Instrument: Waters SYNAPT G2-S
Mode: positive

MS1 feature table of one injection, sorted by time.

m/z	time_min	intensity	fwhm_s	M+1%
214.954	3.32	3.1e2	1	-
82.998	3.32	2.6e2	2	-
150.113	3.34	3.0e2	1	-
140.002	3.34	2.5e2	3	-
256.966	3.38	3.5e2	4	-
256.963	3.42	3.7e2	4	-
172.944	3.42	2.6e2	4	-
183.114	3.43	2.3e2	2	-
150.114	3.45	2.8e2	1	-
256.965	3.46	4.7e2	3	-
256.963	3.48	4.7e2	2	-
111.094	3.49	2.2e2	2	-
82.998	3.49	3.0e2	4	-
128.954	3.50	3.7e2	1	-
183.112	3.50	2.2e2	1	-
140.002	3.53	2.8e2	1	-
136.063	3.53	2.2e2	2	-
214.954	3.54	2.6e2	3	-
150.112	3.55	2.3e2	1	-
214.955	3.56	2.8e2	1	-
111.092	3.58	2.3e2	2	-
183.113	3.58	2.4e2	4	-
280.092	3.62	2.9e2	3	-
158.013	3.62	2.4e2	3	-
428.036	3.65	2.3e2	1	-
183.114	3.65	3.2e2	1	-
140.003	3.65	2.6e2	4	-
280.093	3.67	3.9e2	2	-
128.954	3.68	2.7e2	1	-
183.114	3.70	2.2e2	2	-
136.063	3.71	2.5e2	1	-
149.023	3.71	2.7e2	1	-
150.113	3.72	3.8e2	1	-
128.953	3.72	2.2e2	1	-
124.027	3.73	2.8e2	1	-
128.954	3.73	2.7e2	5	-
214.957	3.73	2.8e2	1	-
82.999	3.74	4.0e2	1	-
214.953	3.76	2.4e2	1	-
140.003	3.77	2.4e2	1	-
428.036	3.77	2.3e2	3	-
183.112	3.79	2.5e2	5	-
82.998	3.79	3.2e2	2	-
140.003	3.84	3.5e2	3	-
128.954	3.84	2.6e2	1	-
214.953	3.84	2.4e2	3	-
214.953	3.87	3.3e2	1	-
170.127	3.88	2.5e2	1	-
124.025	3.89	4.6e2	3	-
150.113	3.91	3.1e2	1	-
214.954	3.92	3.2e2	2	-
149.025	3.93	2.4e2	1	-
170.130	3.94	2.4e2	5	-
128.953	3.96	2.3e2	2	-
128.955	4.00	2.3e2	2	-
82.998	4.01	3.5e2	4	-
140.002	4.01	4.1e2	5	-
111.092	4.01	2.8e2	2	-
183.110	4.06	2.3e2	1	-
183.113	4.06	2.7e2	3	-
82.999	4.09	4.1e2	1	-
170.129	4.09	3.1e2	1	-
171.146	4.10	2.2e2	1	-
136.062	4.10	2.8e2	1	-
194.115	4.11	3.7e2	1	-
82.998	4.11	3.3e2	1	-
170.130	4.12	2.2e2	1	-
767.108	4.12	2.2e2	2	86
170.128	4.14	2.7e2	2	-
128.954	4.14	2.6e2	2	-
111.092	4.14	3.1e2	1	-
82.998	4.15	4.0e2	1	-
150.113	4.18	3.2e2	1	-
140.002	4.19	3.9e2	2	-
767.115	4.19	2.2e2	2	50
767.622	4.22	2.3e2	3	-
183.112	4.22	2.2e2	3	-
128.954	4.23	4.4e2	1	-
214.953	4.26	2.6e2	7	-
124.025	4.26	4.7e2	7	-
767.105	4.27	3.1e2	3	-
428.038	4.27	2.6e2	1	-
149.023	4.29	2.2e2	1	-
170.130	4.34	2.6e2	4	-
256.963	4.35	3.8e2	3	-
140.002	4.35	3.2e2	1	-
187.144	4.35	2.2e2	3	-
136.062	4.37	3.1e2	3	-
149.023	4.38	2.3e2	1	-
111.092	4.39	2.9e2	1	-
82.998	4.41	2.4e2	1	-
128.954	4.42	2.6e2	1	-
136.062	4.42	2.2e2	1	-
194.118	4.43	5.0e2	5	12
214.955	4.43	2.7e2	3	-
150.112	4.43	3.7e2	1	-
124.026	4.47	3.1e2	3	-
170.129	4.47	2.6e2	1	-
82.998	4.49	2.6e2	1	-
256.964	4.49	4.7e2	9	-
